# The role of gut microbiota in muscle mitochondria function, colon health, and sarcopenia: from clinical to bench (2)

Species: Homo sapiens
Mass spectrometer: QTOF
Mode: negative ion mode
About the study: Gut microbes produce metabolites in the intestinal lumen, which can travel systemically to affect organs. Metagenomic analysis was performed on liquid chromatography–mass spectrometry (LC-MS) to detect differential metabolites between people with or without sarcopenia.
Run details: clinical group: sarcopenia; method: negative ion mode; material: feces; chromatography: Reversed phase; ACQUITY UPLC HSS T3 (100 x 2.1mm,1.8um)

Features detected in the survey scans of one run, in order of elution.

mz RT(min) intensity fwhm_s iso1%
640.104 5.36 1.1e3 3 -
313.164 5.36 6.9e2 6 -
593.256 5.36 5.4e2 3 -
553.188 5.36 3.6e2 4 -
981.515 5.36 1.1e3 2 61
599.212 5.36 9.3e2 4 30
657.346 5.36 7.0e2 3 -
579.188 5.36 5.7e2 2 -
615.177 5.36 4.0e2 3 -
537.221 5.37 6.6e2 4 -
257.082 5.38 8.4e2 3 -
391.178 5.38 3.4e2 25 -
213.092 5.39 5.3e2 3 -
547.328 5.39 5.2e2 3 -
607.312 5.39 5.2e2 2 -
492.293 5.39 3.1e2 3 -
528.280 5.40 7.6e2 2 -
484.026 5.40 6.3e2 3 -
415.178 5.40 3.8e2 2 -
357.165 5.40 3.4e2 2 -
355.169 5.41 1.0e3 3 -
243.160 5.41 4.2e2 18 -
404.167 5.41 3.5e2 2 -
179.017 5.41 3.1e2 2 -
385.222 5.41 3.0e2 5 -
343.212 5.41 9.2e2 9 -
297.983 5.41 4.0e2 7 -
443.258 5.41 3.1e2 4 -
229.144 5.42 4.2e2 33 -
407.279 5.43 1.1e3 3 -
194.928 5.43 1.0e3 67 -
475.232 5.43 3.3e2 2 -
341.196 5.43 3.0e2 6 -
220.846 5.45 4.7e2 27 -
179.841 5.45 3.7e2 6 -
177.845 5.45 3.1e2 6 -
259.154 5.46 8.5e2 6 -
296.113 5.47 9.5e2 4 -
178.834 5.47 6.3e2 106 -
245.894 5.47 3.7e2 4 -
430.226 5.47 3.3e2 5 -
166.865 5.47 2.9e2 4 -
157.087 5.48 4.2e2 6 -
211.947 5.48 3.5e2 6 -
119.947 5.50 2.8e2 3 -
607.311 5.51 8.5e2 4 47
357.157 5.52 1.2e3 3 -
384.176 5.52 1.2e3 3 -
368.182 5.52 9.5e2 3 -
345.227 5.52 6.6e2 3 -
400.171 5.52 5.5e2 2 -
609.363 5.52 4.7e2 2 -
373.153 5.52 3.7e2 2 -
337.175 5.52 2.8e2 2 -
319.165 5.53 1.1e3 4 -
413.166 5.53 5.5e2 3 -
241.144 5.53 5.0e2 38 -
359.155 5.53 4.7e2 2 -
405.263 5.54 9.0e2 4 -
441.243 5.54 4.3e2 4 -
253.108 5.54 3.9e2 2 -
225.113 5.55 8.3e2 3 -
176.837 5.55 6.5e2 45 -
181.123 5.55 4.9e2 2 -
609.326 5.55 2.7e2 3 -
271.155 5.55 2.6e2 3 -
385.169 5.56 7.7e2 3 -
456.270 5.56 5.4e2 5 -
125.874 5.56 3.7e2 21 -
222.835 5.56 3.2e2 3 -
674.338 5.56 3.3e2 3 -
429.250 5.57 5.0e2 7 -
191.035 5.57 4.0e2 3 -
383.206 5.57 4.0e2 12 -
253.827 5.57 3.1e2 2 -
611.342 5.58 9.0e2 5 41
258.819 5.58 4.7e2 24 -
647.319 5.58 3.7e2 3 -
307.165 5.58 3.2e2 4 -
393.275 5.58 2.8e2 2 -
224.826 5.59 4.3e2 55 -
256.822 5.59 4.3e2 23 -
641.319 5.60 3.5e2 5 -
410.193 5.60 2.4e2 3 -
371.188 5.61 1.2e3 4 -
335.196 5.61 6.2e2 3 -
467.267 5.61 3.7e2 10 -
404.273 5.61 2.6e2 4 -
315.181 5.61 5.2e2 9 -
222.830 5.61 4.2e2 9 -
197.117 5.62 6.0e2 4 -
138.019 5.62 2.9e2 4 -
341.195 5.62 2.7e2 4 -
172.994 5.63 6.8e2 5 -
203.832 5.64 5.7e2 28 -
391.179 5.64 3.2e2 4 -
254.948 5.64 2.8e2 3 -
417.321 5.64 2.6e2 4 -
345.227 5.65 1.2e3 3 -
253.827 5.65 3.7e2 4 -
487.234 5.65 3.4e2 2 -
127.113 5.66 9.1e2 32 -
166.865 5.66 3.9e2 14 -
179.841 5.66 3.9e2 15 -
981.015 5.66 2.9e2 10 -
403.269 5.66 9.6e2 8 -
420.166 5.66 9.0e2 3 -
201.802 5.66 8.7e2 137 -
271.060 5.66 6.4e2 3 -
430.226 5.66 4.7e2 6 -
466.264 5.66 4.4e2 8 -
375.181 5.67 5.2e2 3 -
170.885 5.67 4.1e2 24 -
268.953 5.67 3.4e2 5 -
216.881 5.67 2.7e2 4 -
223.840 5.68 6.6e2 27 -
459.241 5.68 5.0e2 2 -
327.218 5.68 4.7e2 7 -
255.159 5.68 3.1e2 3 -
103.977 5.68 2.9e2 8 -
201.834 5.70 8.8e2 25 -
450.269 5.70 4.2e2 3 -
173.013 5.70 4.0e2 32 -
115.077 5.70 3.5e2 3 -
391.248 5.70 2.6e2 2 -
440.275 5.70 9.2e2 4 -
641.317 5.70 4.6e2 7 -
229.144 5.70 4.5e2 5 -
285.170 5.71 7.4e2 3 -
210.950 5.71 4.7e2 25 -
211.946 5.71 4.3e2 17 -
119.947 5.71 4.1e2 13 -
194.955 5.71 2.9e2 5 -
413.256 5.72 9.3e2 6 -
675.327 5.72 2.6e2 3 -
327.217 5.73 3.1e2 2 -
241.086 5.74 7.8e2 3 -
160.111 5.74 6.3e2 2 -
351.180 5.74 5.8e2 3 -
448.254 5.74 5.7e2 7 -
674.333 5.74 4.2e2 3 -
611.343 5.75 1.1e3 3 35
364.940 5.75 8.7e2 3 -
366.938 5.75 6.5e2 3 -
218.079 5.75 6.1e2 2 -
116.051 5.75 5.0e2 2 -
203.094 5.75 3.2e2 3 -
177.845 5.75 2.6e2 4 -
158.847 5.75 3.0e2 9 -
243.160 5.75 2.9e2 4 -
78.959 5.76 3.4e2 13 -
227.129 5.77 1.0e3 10 -
641.351 5.78 9.2e2 4 35
283.118 5.78 4.4e2 2 -
216.881 5.78 3.0e2 2 -
257.176 5.79 3.2e2 17 -
253.827 5.79 3.2e2 4 -
187.096 5.80 3.7e2 4 -
349.168 5.80 3.7e2 5 -
217.850 5.80 3.7e2 27 -
635.306 5.81 3.7e2 2 -
490.263 5.81 3.4e2 4 -
637.321 5.82 4.2e2 2 -
343.211 5.84 3.5e2 11 -
443.256 5.85 1.1e3 4 -
461.948 5.85 9.4e2 3 -
395.080 5.85 8.9e2 3 -
107.051 5.85 3.8e2 2 -
327.123 5.85 2.7e2 2 -
423.974 5.85 1.0e3 4 -
342.098 5.85 8.5e2 3 -
253.123 5.85 6.9e2 3 -
470.275 5.85 5.1e2 3 -
418.113 5.85 2.9e2 2 -
514.283 5.86 7.2e2 3 -
461.912 5.86 6.4e2 3 -
445.252 5.86 4.2e2 3 -
463.908 5.87 5.9e2 3 -
981.015 5.87 3.5e2 9 -
329.232 5.88 9.3e2 7 -
377.199 5.88 2.6e2 3 -
411.237 5.89 3.0e2 14 -
401.087 5.90 3.9e2 2 -
413.255 5.90 3.2e2 2 -
158.847 5.90 3.1e2 4 -
173.118 5.90 2.9e2 7 -
520.909 5.90 2.7e2 12 -
346.057 5.90 2.7e2 3 -
256.821 5.91 3.6e2 8 -
253.827 5.91 3.3e2 7 -
467.271 5.92 3.5e2 7 -
103.977 5.92 3.2e2 5 -
258.819 5.92 3.2e2 9 -
222.830 5.93 3.5e2 5 -
455.264 5.93 2.8e2 3 -
414.230 5.93 2.8e2 2 -
339.181 5.95 3.6e2 7 -
255.159 5.95 3.5e2 5 -
254.948 5.95 2.6e2 3 -
216.880 5.95 3.6e2 7 -
